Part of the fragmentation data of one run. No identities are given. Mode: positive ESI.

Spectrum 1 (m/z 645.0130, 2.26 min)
(645.006,100.00);(608.645,22.00);(328.110,21.47);(446.055,17.29);(225.048,16.76);(353.976,16.76);(572.864,16.76);(342.924,16.24);(191.067,15.71);(540.850,15.19)

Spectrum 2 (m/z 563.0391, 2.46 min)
(293.014,100.00);(311.027,15.76);(295.008,13.70);(294.018,8.76);(254.001,7.64);(298.092,7.01);(315.000,6.69);(443.990,6.69);(236.038,6.37);(288.927,6.05)

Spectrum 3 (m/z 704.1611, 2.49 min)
(644.011,100.00);(645.020,22.30);(186.079,18.14);(204.088,17.90);(201.127,11.15);(84.044,9.56);(274.097,9.31);(292.103,8.95);(270.996,8.33);(420.251,6.01)

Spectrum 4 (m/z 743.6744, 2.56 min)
(743.675,100.00);(737.673,20.08);(355.162,12.35);(648.290,10.62);(644.013,10.42);(731.977,10.42);(655.293,9.65);(578.300,9.27);(740.533,9.08);(586.318,8.88)

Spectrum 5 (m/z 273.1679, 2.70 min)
(273.168,100.00);(192.952,10.39);(239.062,6.68);(250.940,5.69);(271.119,4.95)

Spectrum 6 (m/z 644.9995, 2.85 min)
(639.541,100.00);(342.107,86.19);(641.340,82.73);(608.839,79.32);(155.082,60.34);(474.826,60.34);(605.955,55.17);(384.934,51.70);(642.338,51.70);(512.865,48.27)

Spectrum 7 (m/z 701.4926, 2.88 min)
(701.491,100.00);(644.010,86.62);(308.763,6.35);(273.127,6.09);(355.135,6.09);(567.922,5.82);(668.275,5.16);(228.133,4.90);(586.870,4.76);(645.014,4.76)

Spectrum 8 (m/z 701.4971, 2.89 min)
(644.013,100.00);(701.495,42.33);(645.055,7.12);(645.002,6.59);(337.042,5.91);(385.938,5.24);(478.952,5.24);(80.951,5.11);(594.858,4.97);(172.107,4.84)

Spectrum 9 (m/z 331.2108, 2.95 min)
(331.213,100.00);(283.109,17.77);(301.122,11.96);(220.963,7.64);(145.013,6.98);(285.905,6.81);(284.882,5.98);(329.202,5.65);(270.181,5.32);(226.050,5.15)

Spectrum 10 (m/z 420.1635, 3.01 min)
(299.142,100.00);(300.144,34.18);(301.143,11.09);(284.115,9.09);(351.072,6.91);(271.143,6.37);(332.897,6.37);(370.005,6.37);(378.735,6.18);(299.108,6.00)

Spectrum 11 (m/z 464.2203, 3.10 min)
(464.221,100.00);(297.119,17.74);(287.129,10.89);(199.042,9.68);(448.253,8.47);(250.941,7.86);(388.960,7.66);(451.850,7.26);(135.063,7.06);(288.155,7.06)

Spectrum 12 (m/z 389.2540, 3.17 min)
(389.251,100.00);(322.132,10.71);(370.089,9.52);(386.923,9.28);(130.067,7.62);(375.180,6.90);(287.207,6.43);(364.201,5.95);(357.019,5.71);(387.240,4.52)

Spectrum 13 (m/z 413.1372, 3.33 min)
(142.938,100.00);(317.966,13.75);(155.089,10.36);(259.118,9.94);(297.934,8.88);(397.115,8.67);(413.143,8.25);(318.959,8.03);(158.967,6.76);(388.924,6.56)

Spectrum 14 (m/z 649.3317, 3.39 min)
(219.137,100.00);(156.104,28.34);(218.880,16.61);(212.056,13.68);(220.144,12.38);(590.001,12.38);(559.423,12.05);(377.004,11.72);(470.273,11.40);(603.331,11.40)

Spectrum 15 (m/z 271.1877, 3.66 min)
(271.188,100.00);(167.144,7.97);(88.075,6.88);(158.006,6.70);(245.224,6.70);(253.174,5.80);(135.006,5.62);(135.119,5.62);(167.068,5.44);(203.105,4.35)

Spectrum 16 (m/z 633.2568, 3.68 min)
(633.250,100.00);(299.145,58.64);(255.112,38.21);(300.142,28.15);(536.035,14.37);(345.255,12.35);(303.094,11.21);(345.163,11.21);(212.127,10.63);(269.135,9.77)

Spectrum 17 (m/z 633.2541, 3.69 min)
(633.263,100.00);(299.141,20.46);(327.134,10.66);(429.160,10.66);(301.118,9.97);(578.069,8.04);(105.070,7.69);(456.308,7.69);(317.111,7.17);(428.221,6.64)

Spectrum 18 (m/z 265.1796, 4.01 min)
(265.179,100.00);(240.917,10.17);(181.104,7.94);(243.866,7.94);(212.927,7.69);(263.235,6.70);(244.884,5.46);(258.924,5.46);(262.927,5.46)

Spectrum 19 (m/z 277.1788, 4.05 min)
(277.180,100.00);(197.065,11.11);(193.982,7.03);(175.151,6.57);(236.048,5.90);(253.901,5.22);(265.022,3.63)

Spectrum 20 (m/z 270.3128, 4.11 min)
(251.204,100.00);(187.219,84.33);(135.116,62.76);(248.008,54.93);(230.909,43.13);(182.989,39.22)

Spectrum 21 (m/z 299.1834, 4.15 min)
(299.183,100.00);(107.085,13.29);(131.931,12.68);(108.088,10.27);(195.174,10.27);(137.132,9.67);(252.274,8.15);(281.242,8.15);(233.916,7.86);(296.944,6.65)

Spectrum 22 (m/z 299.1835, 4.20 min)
(299.186,100.00);(167.107,12.12);(282.280,9.58);(80.946,9.01);(111.080,8.73);(234.935,8.17);(220.905,7.60);(239.247,7.60);(135.075,6.48);(232.927,5.35)

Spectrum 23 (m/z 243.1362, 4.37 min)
(243.138,100.00);(112.056,12.37);(202.872,5.93);(225.225,4.90)

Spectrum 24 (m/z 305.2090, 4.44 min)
(305.210,100.00);(239.890,8.42);(164.152,6.15);(248.123,6.15);(212.239,5.66);(153.020,5.50);(259.155,5.02);(125.065,4.69);(174.953,4.37);(256.862,4.21)

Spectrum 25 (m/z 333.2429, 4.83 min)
(333.242,100.00);(168.063,8.31);(80.945,4.92);(307.192,4.92);(331.271,4.24);(273.185,3.73);(331.205,3.56);(220.976,3.05)

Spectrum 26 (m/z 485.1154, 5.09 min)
(485.115,100.00);(299.262,21.24);(171.137,17.64);(263.236,14.62);(153.128,12.43);(431.366,9.22);(444.259,9.02);(123.118,8.82);(297.246,8.42);(109.101,7.82)

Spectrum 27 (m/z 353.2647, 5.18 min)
(353.269,100.00);(331.303,83.01);(145.106,25.15);(313.292,23.58);(77.006,20.75);(163.112,20.43);(113.078,19.81);(332.313,18.24);(129.081,16.36);(101.040,14.15)

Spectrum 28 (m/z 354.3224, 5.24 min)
(331.307,100.00);(313.292,24.63);(117.071,19.08);(314.300,16.66);(131.085,13.51);(332.301,13.51);(147.088,12.22);(99.062,10.37);(161.138,10.19);(121.064,9.08)

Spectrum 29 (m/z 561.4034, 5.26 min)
(559.396,100.00);(367.184,28.07);(558.386,27.39);(499.143,24.65);(559.538,24.65);(371.319,22.59);(328.879,21.91);(462.323,21.91);(204.029,21.23);(468.279,21.23)

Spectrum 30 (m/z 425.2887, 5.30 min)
(425.287,100.00);(387.323,7.79);(189.025,6.63);(331.849,6.14);(97.100,5.97);(321.317,5.97);(350.295,5.97);(373.250,5.80);(275.245,5.64);(106.088,5.47)

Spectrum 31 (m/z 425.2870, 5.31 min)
(425.291,100.00);(184.987,11.79);(361.248,9.20);(252.185,8.49);(123.041,8.25);(409.194,7.31);(147.118,7.07);(341.251,7.07);(343.809,7.07);(423.259,7.07)

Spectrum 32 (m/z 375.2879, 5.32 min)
(375.289,100.00);(288.143,9.28);(328.781,6.30);(268.310,5.01);(336.987,5.01);(319.185,4.64);(109.100,4.08);(357.347,3.90);(213.881,3.71)

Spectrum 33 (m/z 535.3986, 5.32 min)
(535.397,100.00);(339.249,83.45);(533.384,57.32);(283.189,33.13);(341.264,16.56);(265.259,15.92);(391.374,13.38);(133.106,13.06);(277.215,12.42);(321.274,12.42)

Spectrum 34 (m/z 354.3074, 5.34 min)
(331.304,100.00);(313.292,37.45);(131.087,26.22);(332.306,20.26);(295.289,13.44);(95.014,12.34);(75.024,11.68);(87.062,9.69);(333.276,9.03);(270.146,8.81)

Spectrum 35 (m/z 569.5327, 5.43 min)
(569.534,100.00);(551.521,4.55);(295.277,3.10);(311.321,2.98);(567.391,2.72);(566.567,2.37);(513.311,2.30);(283.283,2.10);(329.174,2.07);(536.333,2.07)

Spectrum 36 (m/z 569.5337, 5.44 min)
(569.532,100.00);(310.312,6.59);(282.283,6.03);(531.428,5.75);(551.537,4.71);(300.307,4.57);(328.333,4.23);(551.508,4.23);(553.493,4.16);(283.281,3.81)

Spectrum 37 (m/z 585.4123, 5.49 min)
(585.412,100.00);(361.234,93.85);(583.392,28.47);(297.121,23.07);(277.217,19.62);(582.385,18.85);(529.430,18.08);(520.438,17.69);(143.081,14.61);(422.321,13.84)

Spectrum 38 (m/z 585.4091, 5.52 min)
(361.233,100.00);(585.412,83.64);(362.242,39.04);(558.022,25.90);(305.174,19.92);(529.474,19.92);(447.351,17.93);(189.093,17.53);(389.319,16.74);(363.267,15.54)

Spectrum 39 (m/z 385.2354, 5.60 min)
(385.239,100.00);(383.247,18.63);(338.343,15.89);(245.848,11.78);(383.309,11.78);(343.813,9.86);(146.028,9.31);(184.073,9.31);(261.068,8.50);(383.335,8.50)

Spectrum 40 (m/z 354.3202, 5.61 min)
(331.302,100.00);(354.319,53.76);(313.291,40.97);(295.280,26.39);(349.320,26.39);(332.305,20.35);(95.014,17.09);(113.076,16.33);(117.071,15.83);(314.273,13.06)

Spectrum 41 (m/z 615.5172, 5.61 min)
(299.264,100.00);(611.898,46.42);(97.099,42.88);(127.079,42.88);(473.350,36.60);(567.218,36.60);(281.233,35.72);(297.244,35.72);(317.205,34.84);(446.151,34.84)

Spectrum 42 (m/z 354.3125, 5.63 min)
(331.305,100.00);(332.307,26.44);(313.291,14.89);(349.320,13.04);(111.116,12.85);(314.295,11.55);(89.040,10.99);(97.103,8.56);(117.069,7.82);(186.113,7.45)

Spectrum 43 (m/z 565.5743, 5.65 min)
(565.575,100.00);(563.430,97.12);(282.279,66.80);(310.312,59.03);(281.297,44.51);(300.308,26.44);(339.257,24.51);(519.322,23.88);(531.433,17.74);(309.332,16.46)

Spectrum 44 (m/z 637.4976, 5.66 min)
(637.492,100.00);(597.370,21.36);(634.456,16.83);(311.306,15.21);(617.255,12.30);(569.504,11.98);(635.911,11.65);(137.097,11.33);(201.158,11.00);(589.396,10.68)

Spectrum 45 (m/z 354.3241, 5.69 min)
(331.304,100.00);(354.319,56.30);(313.296,50.24);(75.027,28.88);(332.306,25.49);(117.074,22.33);(147.085,18.93);(314.299,15.30);(83.088,14.56);(111.062,13.83)

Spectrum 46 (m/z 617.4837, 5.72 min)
(617.476,100.00);(615.458,84.18);(540.003,61.33);(331.955,21.15);(393.972,18.16);(415.972,16.94);(167.939,13.40);(558.022,13.18);(413.979,8.86);(309.951,8.09)

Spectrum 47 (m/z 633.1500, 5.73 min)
(633.151,100.00);(371.104,7.04);(372.105,6.70);(357.063,6.15);(223.067,5.42);(373.094,5.19);(299.070,4.75);(447.109,4.64);(355.074,4.30);(361.032,3.24)

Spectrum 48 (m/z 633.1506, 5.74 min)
(633.151,100.00);(373.101,15.33);(223.065,8.98);(357.077,8.14);(301.055,7.93);(331.099,7.93);(631.442,6.76);(630.569,6.45);(374.101,6.34);(630.239,5.81)

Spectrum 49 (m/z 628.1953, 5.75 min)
(331.105,100.00);(355.069,92.72);(343.099,49.34);(371.098,45.70);(356.071,27.81);(372.100,24.17);(332.106,23.51);(300.062,22.18);(391.204,20.20);(373.098,17.88)

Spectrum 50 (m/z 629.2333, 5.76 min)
(331.103,100.00);(629.239,41.80);(343.104,14.00);(332.108,13.31);(344.108,8.97);(191.002,4.83);(224.064,4.28);(355.059,4.14);(223.061,3.79);(477.362,3.66)

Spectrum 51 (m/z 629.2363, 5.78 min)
(331.105,100.00);(629.234,74.37);(343.105,38.87);(332.105,20.02);(333.112,5.63);(453.374,3.36);(344.117,3.28);(626.836,3.28);(596.440,3.13);(300.120,2.82)

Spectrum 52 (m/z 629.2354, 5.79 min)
(331.107,100.00);(629.228,39.99);(343.103,37.62);(332.105,19.89);(344.110,13.87);(371.122,6.93);(331.058,6.48);(345.111,6.37);(343.021,5.68);(423.175,5.45)

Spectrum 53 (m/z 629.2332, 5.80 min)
(331.105,100.00);(629.237,57.47);(343.102,45.09);(332.107,35.28);(344.115,11.19);(331.886,6.88);(119.082,6.71);(593.404,6.71);(415.129,6.02);(123.050,5.68)

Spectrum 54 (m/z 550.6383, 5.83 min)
(550.631,100.00);(547.427,15.17);(131.991,6.85);(533.445,6.17);(488.415,5.64);(548.369,5.64);(505.193,5.50);(265.214,4.97);(405.299,4.97);(367.292,4.70)

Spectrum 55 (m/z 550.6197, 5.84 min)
(207.146,100.00);(389.360,85.50);(543.393,82.62);(244.855,78.27);(515.438,72.46);(167.073,63.77);(328.994,62.30);(516.470,60.89);(423.358,57.96);(198.139,55.08)

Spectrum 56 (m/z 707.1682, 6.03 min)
(707.171,100.00);(357.077,6.62);(431.095,4.81);(302.826,4.38);(356.074,4.38);(299.088,3.70);(368.766,3.61);(398.302,3.35);(299.064,3.27);(389.016,3.27)

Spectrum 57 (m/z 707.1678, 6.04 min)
(707.168,100.00);(373.103,5.62);(372.104,4.21);(447.123,3.84);(371.103,2.95);(361.024,2.26);(431.044,2.12);(223.062,2.06);(355.059,1.88);(375.098,1.82)

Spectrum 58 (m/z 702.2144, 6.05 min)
(355.071,100.00);(371.105,71.58);(372.099,56.84);(299.066,55.86);(446.123,44.14);(430.090,40.41);(281.050,35.40);(445.125,33.18);(359.032,29.42);(357.064,20.45)

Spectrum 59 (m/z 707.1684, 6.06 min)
(707.171,100.00);(431.085,4.53);(373.100,4.35);(644.020,3.81);(359.069,3.50);(357.063,3.36);(361.034,3.32);(282.055,3.14);(375.090,2.87);(300.066,2.78)

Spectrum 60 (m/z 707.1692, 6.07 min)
(707.170,100.00);(357.072,7.01);(223.886,6.62);(372.101,6.62);(162.918,5.71);(356.074,5.19);(448.120,5.19);(608.391,5.07);(373.095,4.93);(407.200,4.81)

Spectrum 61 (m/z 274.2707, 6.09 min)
(274.275,100.00);(80.942,14.55);(217.130,8.20)

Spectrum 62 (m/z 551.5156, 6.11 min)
(282.278,100.00);(299.318,57.01);(384.755,48.61);(548.608,38.32);(248.912,36.44);(261.992,36.44);(259.209,35.52);(298.273,35.52);(434.208,30.85);(307.190,29.90)

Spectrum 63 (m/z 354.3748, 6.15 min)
(354.376,100.00);(284.297,17.11);(205.112,15.61);(285.295,13.82);(82.944,11.41);(314.299,11.41);(261.228,10.51);(316.955,10.51);(80.944,8.41);(308.237,8.41)

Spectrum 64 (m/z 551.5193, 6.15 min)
(298.348,100.00);(282.278,75.56);(300.807,72.37);(411.260,62.76);(201.037,47.89);(111.084,46.81);(281.298,43.62);(551.523,40.43);(533.290,39.37);(300.327,37.24)

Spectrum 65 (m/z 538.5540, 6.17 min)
(282.280,100.00);(299.308,60.84);(281.299,43.97);(283.283,18.21);(300.311,13.06);(310.314,5.02);(327.342,3.99);(246.081,3.93);(381.789,3.45);(284.293,3.02)

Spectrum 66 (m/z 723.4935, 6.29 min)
(685.433,100.00);(686.440,43.53);(663.446,15.32);(551.329,12.11);(664.462,12.04);(607.395,11.06);(608.404,7.53);(495.267,6.35);(687.448,5.56);(686.383,3.47)

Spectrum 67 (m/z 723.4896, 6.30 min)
(685.435,100.00);(686.438,31.08);(663.457,17.47);(551.332,7.62);(664.449,6.24);(607.386,4.99);(687.435,4.10);(439.200,3.91);(552.337,3.28);(608.393,2.17)

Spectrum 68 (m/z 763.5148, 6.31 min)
(101.070,100.00);(277.219,14.17);(349.777,10.50);(315.148,10.24);(308.807,9.97);(454.679,9.97);(467.346,9.97);(343.829,9.45);(521.322,8.92);(357.921,8.40)

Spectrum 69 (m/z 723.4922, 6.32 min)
(685.435,100.00);(686.440,27.32);(663.456,14.38);(664.461,8.50);(687.443,7.21);(607.401,4.96);(439.207,4.62);(551.332,4.52);(496.268,2.56);(417.273,1.74)

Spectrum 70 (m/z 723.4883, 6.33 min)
(685.434,100.00);(686.440,28.66);(663.455,13.53);(664.463,10.62);(607.386,9.77);(687.440,8.24);(551.326,7.60);(495.264,5.97);(439.202,5.65);(665.456,3.48)

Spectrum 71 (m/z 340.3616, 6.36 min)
(340.357,100.00);(338.350,33.94);(255.095,12.43);(177.170,12.18);(107.968,10.10);(296.331,10.10);(284.811,9.07);(290.218,9.07);(148.937,8.81);(149.131,8.81)

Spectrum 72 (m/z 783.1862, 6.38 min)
(781.188,100.00);(783.187,56.25);(124.086,18.85);(551.325,12.78);(123.097,7.35);(655.895,7.19);(184.076,6.55);(776.845,6.55);(423.201,5.91);(323.127,5.75)

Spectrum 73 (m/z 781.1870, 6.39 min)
(781.183,100.00);(371.102,8.39);(299.066,6.23);(356.070,4.50);(372.113,4.34);(429.086,4.34);(355.070,4.17);(779.324,4.17);(431.091,4.00);(184.074,3.89)

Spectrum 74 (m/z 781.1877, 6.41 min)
(781.185,100.00);(372.105,12.16);(371.104,6.73);(355.066,6.57);(445.125,5.27);(374.107,5.22);(356.075,4.91);(300.062,3.97);(281.051,3.65);(357.069,3.55)

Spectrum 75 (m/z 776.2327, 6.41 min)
(371.106,100.00);(372.097,82.37);(355.071,74.80);(445.121,66.55);(429.086,60.06);(356.077,58.25);(281.048,41.72);(223.062,34.89);(359.028,33.45);(373.103,29.49)

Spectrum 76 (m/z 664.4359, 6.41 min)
(551.330,100.00);(495.267,85.67);(607.389,80.16);(439.200,59.05);(608.391,36.28);(496.268,25.74);(552.341,23.84);(327.077,20.88);(383.139,18.98);(609.401,12.45)

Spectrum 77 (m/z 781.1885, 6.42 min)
(781.188,100.00);(372.109,10.35);(373.104,9.78);(355.076,9.40);(430.083,8.64);(446.131,8.45);(357.064,7.31);(300.062,5.70);(184.071,5.60);(356.069,5.60)

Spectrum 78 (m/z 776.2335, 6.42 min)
(355.070,100.00);(371.107,81.10);(446.124,43.31);(372.101,42.94);(429.089,32.64);(297.081,30.59);(356.067,26.46);(359.028,24.40);(445.140,23.71);(266.998,19.93)

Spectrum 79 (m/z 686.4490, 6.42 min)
(306.833,100.00);(518.826,100.00);(276.790,87.21);(281.069,80.81);(189.077,78.72);(639.454,78.72);(350.797,76.57);(190.894,74.48);(311.082,72.32);(147.000,70.24)

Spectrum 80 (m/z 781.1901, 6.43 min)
(781.186,100.00);(167.056,12.41);(373.105,10.00);(224.060,9.81);(278.807,9.81);(355.066,9.81);(298.096,9.26);(356.065,8.15);(732.740,7.41);(225.061,7.04)

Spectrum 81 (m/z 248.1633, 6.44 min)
(124.087,100.00);(80.946,39.99);(125.084,9.13);(189.121,4.35);(148.084,3.91);(206.148,3.62);(127.083,2.90);(82.942,2.46)

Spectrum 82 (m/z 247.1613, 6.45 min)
(124.087,100.00);(247.163,24.44);(206.139,10.33);(125.092,8.31);(163.966,8.06);(189.115,6.80);(162.872,5.79);(125.877,5.04);(129.983,4.79)

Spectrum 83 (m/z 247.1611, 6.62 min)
(124.086,100.00);(125.089,30.10);(247.164,21.59);(80.946,18.47);(148.084,11.08);(163.960,8.81);(167.115,8.52);(131.943,8.24);(189.106,7.95);(189.018,7.67)

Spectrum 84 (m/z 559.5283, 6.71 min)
(433.961,100.00);(353.789,90.49);(210.889,88.11);(158.978,85.74);(523.020,80.98);(387.110,78.60);(80.946,76.23);(170.091,76.23);(240.962,76.23);(387.317,76.23)

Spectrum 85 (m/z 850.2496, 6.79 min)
(355.074,100.00);(356.069,79.83);(371.098,60.69);(429.085,47.85);(297.083,33.50);(281.051,33.25);(445.119,26.44);(357.071,25.68);(446.127,21.91);(373.105,20.65)

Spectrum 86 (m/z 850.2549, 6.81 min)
(355.070,100.00);(371.106,59.72);(429.094,46.31);(356.074,28.69);(446.121,25.54);(357.073,21.06);(281.052,20.79);(300.084,19.21);(299.060,16.05);(359.029,14.73)

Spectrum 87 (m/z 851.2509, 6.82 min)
(445.126,100.00);(371.100,99.37);(355.070,88.04);(299.065,50.29);(341.015,45.29);(429.084,42.77);(447.084,42.77);(356.072,40.26);(360.026,37.74);(372.103,37.74)

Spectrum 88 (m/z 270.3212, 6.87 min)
(213.982,100.00);(189.056,87.52);(80.946,65.01);(254.212,40.01)

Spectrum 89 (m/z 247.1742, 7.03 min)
(124.087,100.00);(165.116,14.58);(148.087,13.95);(194.871,7.35);(80.950,5.60);(189.114,5.11);(125.086,4.48);(83.059,3.99);(165.958,3.99);(200.980,3.61)

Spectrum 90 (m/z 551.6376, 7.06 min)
(551.631,100.00);(219.098,9.70);(549.640,9.48);(310.900,9.03);(395.755,8.35);(548.471,8.35);(335.880,8.13);(282.282,7.45);(414.108,7.45);(205.960,7.22)

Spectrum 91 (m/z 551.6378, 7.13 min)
(551.630,100.00);(298.350,28.54);(298.974,14.96);(255.964,11.63);(252.907,10.25);(383.944,10.25);(548.619,9.97);(217.200,9.70);(256.982,9.70);(434.980,9.70)

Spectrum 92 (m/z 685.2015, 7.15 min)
(429.096,100.00);(430.092,73.51);(685.199,53.01);(359.025,52.54);(569.383,40.00);(355.071,32.11);(216.923,26.51);(239.096,26.51);(299.065,26.51);(225.046,23.26)

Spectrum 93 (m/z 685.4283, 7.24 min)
(685.437,100.00);(429.092,20.04);(207.033,13.37);(318.868,11.48);(300.071,10.64);(311.946,10.64);(435.862,9.81);(233.918,9.60);(477.164,9.19);(318.088,8.77)

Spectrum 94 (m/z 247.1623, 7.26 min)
(124.087,100.00);(80.946,12.26);(165.116,6.88);(231.146,4.41);(132.983,4.13);(107.967,3.99);(119.039,3.44);(148.086,3.17);(206.141,2.48);(217.890,2.48)

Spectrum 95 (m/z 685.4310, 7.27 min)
(253.111,100.00);(123.047,97.68);(107.968,88.37);(329.153,88.37);(354.966,88.37);(683.571,88.37);(480.837,86.05);(457.724,83.74);(256.017,81.42);(323.972,79.05)

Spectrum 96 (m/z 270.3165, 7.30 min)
(270.318,100.00);(100.086,11.77);(267.032,10.59);(79.908,8.94);(236.975,6.59);(186.226,4.24);(232.984,4.24)

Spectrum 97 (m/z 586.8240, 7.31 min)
(80.946,100.00);(218.921,46.73);(284.796,39.26);(299.133,37.38);(208.915,36.45);(408.944,36.45);(416.862,36.45);(146.927,32.71);(330.864,32.71);(566.636,31.79)

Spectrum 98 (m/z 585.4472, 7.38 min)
(585.450,100.00);(235.010,17.09);(352.890,12.66);(345.770,9.81);(526.831,9.81);(158.965,9.49);(299.139,9.49);(402.828,9.49);(82.943,8.54);(494.012,8.54)

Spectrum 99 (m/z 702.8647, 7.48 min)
(226.953,100.00);(430.911,38.21);(158.962,25.63);(498.902,21.06);(294.940,14.42);(221.920,10.07);(402.824,10.07);(568.900,9.61);(362.923,8.47);(359.888,7.78)

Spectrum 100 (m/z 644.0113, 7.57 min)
(644.013,100.00);(381.790,15.92);(315.936,10.89);(589.417,10.89);(289.797,9.78);(426.151,9.50);(150.935,8.38);(368.766,7.54);(426.829,6.98);(369.758,6.15)

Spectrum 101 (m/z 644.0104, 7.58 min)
(644.014,100.00);(544.708,7.33);(441.710,7.15);(210.962,6.28);(616.160,6.11);(137.071,5.93);(480.702,5.93);(538.935,5.58);(489.788,5.41);(298.913,5.06)

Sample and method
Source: Homo sapiens
Acquired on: maXis
Project: DrugMetabolism
Keywords: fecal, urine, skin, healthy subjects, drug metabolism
